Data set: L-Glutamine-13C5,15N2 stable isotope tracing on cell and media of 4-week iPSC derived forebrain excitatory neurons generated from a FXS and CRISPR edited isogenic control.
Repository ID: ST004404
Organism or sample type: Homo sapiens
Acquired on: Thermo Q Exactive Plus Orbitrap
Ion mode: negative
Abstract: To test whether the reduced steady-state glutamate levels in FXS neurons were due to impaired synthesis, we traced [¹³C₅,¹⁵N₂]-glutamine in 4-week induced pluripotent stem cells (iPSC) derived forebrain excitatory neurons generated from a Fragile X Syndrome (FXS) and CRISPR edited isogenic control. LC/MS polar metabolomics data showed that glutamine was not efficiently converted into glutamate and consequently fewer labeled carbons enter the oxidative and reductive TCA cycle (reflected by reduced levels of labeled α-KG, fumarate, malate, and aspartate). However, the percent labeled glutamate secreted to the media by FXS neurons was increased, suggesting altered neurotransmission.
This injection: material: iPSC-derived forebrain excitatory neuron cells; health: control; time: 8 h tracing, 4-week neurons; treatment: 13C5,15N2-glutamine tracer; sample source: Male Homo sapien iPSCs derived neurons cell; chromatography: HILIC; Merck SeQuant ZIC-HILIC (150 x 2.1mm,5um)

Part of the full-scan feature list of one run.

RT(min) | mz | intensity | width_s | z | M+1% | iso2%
12.98 | 341.192 | 1.6e5 | 17 | 1 | 10 | -
12.98 | 101.034 | 1.2e5 | 17 | - | - | -
12.98 | 158.081 | 1.0e5 | 10 | - | - | -
13.00 | 138.019 | 1.3e5 | 75 | - | - | -
13.00 | 130.050 | 1.2e5 | 157 | - | - | -
13.00 | 118.050 | 1.1e5 | 81 | - | - | -
13.00 | 195.067 | 1.0e5 | 27 | - | - | -
13.00 | 179.093 | 9.3e4 | 19 | - | - | -
13.00 | 144.066 | 9.1e4 | 7 | - | - | -
13.03 | 307.152 | 4.3e5 | 20 | 1 | 12 | -
13.03 | 141.020 | 1.1e5 | 13 | - | - | -
13.05 | 174.107 | 6.4e5 | 22 | - | - | -
13.05 | 110.071 | 1.0e5 | 6 | - | - | -
13.05 | 152.082 | 9.7e4 | 27 | - | - | -
13.05 | 117.055 | 9.6e4 | 81 | - | - | -
13.05 | 391.168 | 8.8e4 | 17 | - | - | -
13.07 | 178.059 | 3.2e5 | 23 | - | - | -
13.07 | 156.077 | 2.4e5 | 23 | - | - | -
13.07 | 179.124 | 2.0e5 | 19 | - | - | -
13.07 | 347.217 | 1.9e5 | 13 | 1 | 7 | -
13.07 | 213.084 | 1.7e5 | 23 | - | - | -
13.07 | 174.101 | 1.7e5 | 19 | - | - | -
13.07 | 258.082 | 1.6e5 | 16 | 1 | 10 | -
13.07 | 253.077 | 1.5e5 | 25 | - | - | -
13.07 | 229.062 | 9.5e4 | 20 | - | - | -
13.10 | 521.329 | 1.2e5 | 11 | 1 | 19 | -
13.10 | 117.074 | 9.0e4 | 29 | - | - | -
13.10 | 391.181 | 1.9e5 | 20 | - | - | -
13.12 | 301.051 | 1.6e5 | 35 | - | - | -
13.12 | 152.072 | 9.6e4 | 37 | - | - | -
13.15 | 134.046 | 4.0e5 | 13 | - | - | -
13.17 | 117.020 | 4.3e5 | 12 | - | - | -
13.17 | 132.085 | 1.4e5 | 23 | - | - | -
13.17 | 106.036 | 1.2e5 | 16 | - | - | -
13.17 | 206.057 | 8.9e4 | 16 | - | - | -
13.17 | 204.052 | 8.6e4 | 13 | - | - | -
13.19 | 235.079 | 3.1e5 | 30 | - | - | -
13.19 | 173.957 | 2.2e5 | 223 | - | - | -
13.19 | 96.959 | 9.2e4 | 75 | - | - | -
13.19 | 170.072 | 9.0e4 | 20 | - | - | -
13.22 | 131.060 | 9.8e4 | 17 | - | - | -
13.22 | 191.019 | 9.4e4 | 37 | - | - | -
13.31 | 117.020 | 3.6e5 | 4 | - | - | -
13.31 | 92.013 | 9.0e4 | 9 | - | - | -
13.34 | 154.946 | 6.5e5 | 260 | - | - | -
13.34 | 174.954 | 1.5e5 | 108 | - | - | -
13.34 | 154.086 | 1.1e5 | 77 | - | - | -
13.34 | 164.057 | 1.1e5 | 4 | - | - | -
13.34 | 73.016 | 1.0e5 | 12 | - | - | -
13.34 | 106.043 | 9.1e4 | 9 | - | - | -
13.36 | 80.010 | 8.6e4 | 48 | - | - | -
13.44 | 112.936 | 6.3e5 | 10 | - | - | -
13.56 | 117.020 | 3.2e5 | 14 | - | - | -
13.56 | 195.905 | 1.3e5 | 46 | - | - | -
13.56 | 119.035 | 1.1e5 | 19 | - | - | -
13.56 | 124.014 | 1.0e5 | 19 | - | - | -
13.58 | 143.035 | 1.6e5 | 19 | - | - | -
13.58 | 160.070 | 9.6e4 | 22 | - | - | -
13.58 | 188.046 | 9.4e4 | 36 | - | - | -
13.65 | 237.871 | 1.0e5 | 78 | - | - | -
13.65 | 156.066 | 8.9e4 | 46 | - | - | -
13.68 | 134.046 | 3.7e5 | 33 | - | - | -
13.70 | 78.958 | 1.1e5 | 71 | - | - | -
13.72 | 168.077 | 9.3e4 | 22 | - | - | -
13.75 | 76.987 | 1.2e5 | 7 | - | - | -
13.75 | 156.041 | 8.7e4 | 32 | - | - | -
13.87 | 297.153 | 9.2e4 | 69 | - | - | -
13.92 | 134.046 | 3.2e5 | 10 | - | - | -
13.92 | 117.020 | 2.6e5 | 6 | - | - | -
13.97 | 115.058 | 1.1e5 | 147 | - | - | -
13.97 | 168.077 | 9.5e4 | 12 | - | - | -
13.99 | 215.009 | 1.1e5 | 137 | - | - | -
14.01 | 117.020 | 3.6e5 | 6 | - | - | -
14.01 | 191.019 | 9.1e4 | 45 | - | - | -
14.01 | 165.066 | 8.6e4 | 38 | - | - | -
14.06 | 158.126 | 1.0e5 | 95 | - | - | -
14.06 | 93.000 | 9.5e4 | 28 | - | - | -
14.11 | 117.020 | 3.5e5 | 6 | - | - | -
14.13 | 204.052 | 8.9e4 | 19 | - | - | -
14.13 | 99.007 | 8.7e4 | 22 | - | - | -
14.16 | 140.965 | 1.5e5 | 145 | - | - | -
14.21 | 107.060 | 1.1e5 | 22 | - | - | -
14.23 | 195.905 | 9.5e4 | 12 | - | - | -
14.30 | 156.942 | 1.1e5 | 81 | - | - | -
14.30 | 204.052 | 9.1e4 | 9 | - | - | -
14.30 | 185.118 | 8.9e4 | 65 | - | - | -
14.33 | 134.046 | 4.1e5 | 25 | - | - | -
14.33 | 242.068 | 1.5e5 | 27 | - | - | -
14.33 | 140.034 | 1.1e5 | 33 | - | - | -
14.35 | 155.035 | 3.0e5 | 65 | - | - | -
14.35 | 151.070 | 1.1e5 | 20 | - | - | -
14.35 | 199.098 | 1.0e5 | 9 | - | - | -
14.35 | 195.067 | 9.1e4 | 14 | - | - | -
14.35 | 196.072 | 9.0e4 | 9 | - | - | -
14.38 | 180.957 | 2.6e5 | 186 | - | - | -
14.38 | 269.116 | 2.0e5 | 26 | - | - | -
14.38 | 128.932 | 1.6e5 | 168 | - | - | -
14.38 | 245.079 | 1.4e5 | 27 | - | - | -
14.38 | 106.036 | 1.2e5 | 12 | - | - | -
14.38 | 252.089 | 9.4e4 | 29 | - | - | -
14.38 | 271.132 | 9.3e4 | 10 | - | - | -
14.38 | 93.027 | 9.2e4 | 7 | - | - | -
14.38 | 129.045 | 9.1e4 | 12 | - | - | -
14.38 | 131.070 | 9.0e4 | 10 | - | - | -
14.38 | 175.098 | 8.9e4 | 9 | - | - | -
14.40 | 146.024 | 1.3e5 | 221 | - | - | -
14.40 | 136.039 | 1.2e5 | 67 | - | - | -
14.42 | 123.044 | 1.4e5 | 325 | - | - | -
14.42 | 190.081 | 1.1e5 | 10 | - | - | -
14.42 | 78.958 | 9.5e4 | 7 | - | - | -
14.45 | 132.030 | 1.5e5 | 6 | - | - | -
14.45 | 125.023 | 1.0e5 | 92 | - | - | -
14.45 | 83.032 | 9.9e4 | 12 | - | - | -
14.45 | 203.068 | 8.7e4 | 7 | - | - | -
14.47 | 129.045 | 1.3e5 | 14 | - | - | -
14.47 | 222.078 | 1.2e5 | 29 | - | - | -
14.47 | 219.052 | 9.5e4 | 17 | - | - | -
14.47 | 164.115 | 9.0e4 | 10 | - | - | -
14.52 | 226.084 | 9.2e4 | 20 | - | - | -
14.54 | 166.061 | 7.7e5 | 30 | - | - | -
14.54 | 214.073 | 7.3e5 | 52 | - | - | -
14.54 | 178.061 | 7.2e5 | 27 | - | - | -
14.54 | 174.066 | 6.3e5 | 30 | - | - | -
14.54 | 96.008 | 6.3e5 | 46 | - | - | -
14.54 | 147.030 | 6.1e5 | 30 | - | - | -
14.54 | 89.013 | 5.7e5 | 26 | - | - | -
14.54 | 205.073 | 5.3e5 | 52 | - | - | -
14.54 | 176.046 | 5.3e5 | 45 | - | - | -
14.54 | 108.038 | 4.8e5 | 46 | - | - | -
14.54 | 135.019 | 4.6e5 | 45 | - | - | -
14.54 | 159.030 | 4.4e5 | 32 | - | - | -
14.54 | 162.078 | 4.0e5 | 32 | - | - | -
14.54 | 190.062 | 4.0e5 | 32 | - | - | -
14.54 | 142.040 | 4.0e5 | 29 | - | - | -
14.54 | 162.030 | 3.9e5 | 30 | - | - | -
14.54 | 169.051 | 3.8e5 | 27 | - | - | -
14.54 | 172.051 | 3.7e5 | 30 | - | - | -
14.54 | 185.046 | 3.6e5 | 33 | - | - | -
14.54 | 217.073 | 3.5e5 | 30 | - | - | -
14.54 | 100.003 | 3.1e5 | 25 | - | - | -
14.54 | 118.004 | 3.1e5 | 29 | - | - | -
14.54 | 207.088 | 3.0e5 | 27 | - | - | -
14.54 | 212.057 | 2.9e5 | 26 | - | - | -
14.54 | 84.019 | 2.7e5 | 32 | - | - | -
14.54 | 141.030 | 2.6e5 | 43 | - | - | -
14.54 | 215.093 | 2.4e5 | 51 | - | - | -
14.54 | 182.046 | 2.4e5 | 30 | - | - | -
14.54 | 167.045 | 2.2e5 | 27 | - | - | -
14.54 | 174.041 | 2.1e5 | 30 | - | - | -
14.54 | 218.104 | 2.0e5 | 29 | - | - | -
14.54 | 188.046 | 1.9e5 | 27 | - | - | -
14.54 | 164.065 | 1.9e5 | 35 | - | - | -
14.54 | 206.068 | 1.9e5 | 53 | - | - | -
14.54 | 215.057 | 1.9e5 | 53 | - | - | -
14.54 | 164.057 | 1.8e5 | 27 | - | - | -
14.54 | 163.050 | 1.8e5 | 52 | - | - | -
14.54 | 160.070 | 1.7e5 | 30 | - | - | -
14.54 | 121.003 | 1.7e5 | 23 | - | - | -
14.54 | 192.088 | 1.6e5 | 29 | - | - | -
14.54 | 204.052 | 1.6e5 | 17 | - | - | -
14.54 | 127.014 | 1.6e5 | 43 | - | - | -
14.54 | 192.041 | 1.5e5 | 32 | - | - | -
14.54 | 257.079 | 1.5e5 | 26 | - | - | -
14.54 | 216.052 | 1.5e5 | 30 | - | - | -
14.54 | 197.057 | 1.4e5 | 53 | - | - | -
14.54 | 171.030 | 1.4e5 | 20 | - | - | -
14.54 | 170.072 | 1.4e5 | 19 | - | - | -
14.54 | 235.083 | 1.4e5 | 24 | - | - | -
14.54 | 202.062 | 1.3e5 | 26 | - | - | -
14.54 | 208.072 | 1.3e5 | 17 | - | - | -
14.54 | 181.051 | 1.3e5 | 17 | - | - | -
14.54 | 265.085 | 1.2e5 | 26 | - | - | -
14.54 | 206.057 | 1.2e5 | 46 | - | - | -
14.54 | 262.095 | 1.2e5 | 19 | - | - | -
14.54 | 270.111 | 1.1e5 | 22 | - | - | -
14.54 | 134.054 | 1.1e5 | 39 | - | - | -
14.54 | 154.025 | 1.1e5 | 19 | - | - | -
14.54 | 163.069 | 1.1e5 | 23 | - | - | -
14.54 | 166.025 | 1.1e5 | 10 | - | - | -
14.54 | 199.098 | 1.1e5 | 19 | - | - | -
14.54 | 103.029 | 1.0e5 | 7 | - | - | -
14.54 | 238.084 | 1.0e5 | 30 | - | - | -
14.54 | 243.089 | 1.0e5 | 13 | - | - | -
14.54 | 278.116 | 1.0e5 | 16 | - | - | -
14.54 | 247.084 | 1.0e5 | 4 | - | - | -
14.54 | 275.090 | 9.9e4 | 9 | - | - | -
14.54 | 247.095 | 9.5e4 | 23 | - | - | -
14.54 | 272.116 | 9.3e4 | 26 | - | - | -
14.54 | 276.110 | 8.9e4 | 4 | - | - | -
14.55 | 252.100 | 1.5e5 | 27 | - | - | -
14.57 | 135.030 | 6.7e5 | 29 | - | - | -
14.57 | 120.019 | 6.7e5 | 32 | - | - | -
14.57 | 158.046 | 6.7e5 | 30 | - | - | -
14.57 | 184.062 | 6.6e5 | 33 | - | - | -
14.57 | 140.045 | 6.0e5 | 30 | - | - | -
14.57 | 160.062 | 5.0e5 | 30 | - | - | -
14.57 | 98.035 | 5.0e5 | 29 | - | - | -
14.57 | 96.055 | 4.9e5 | 32 | - | - | -
14.57 | 200.094 | 4.8e5 | 32 | - | - | -
14.57 | 200.057 | 4.8e5 | 53 | - | - | -
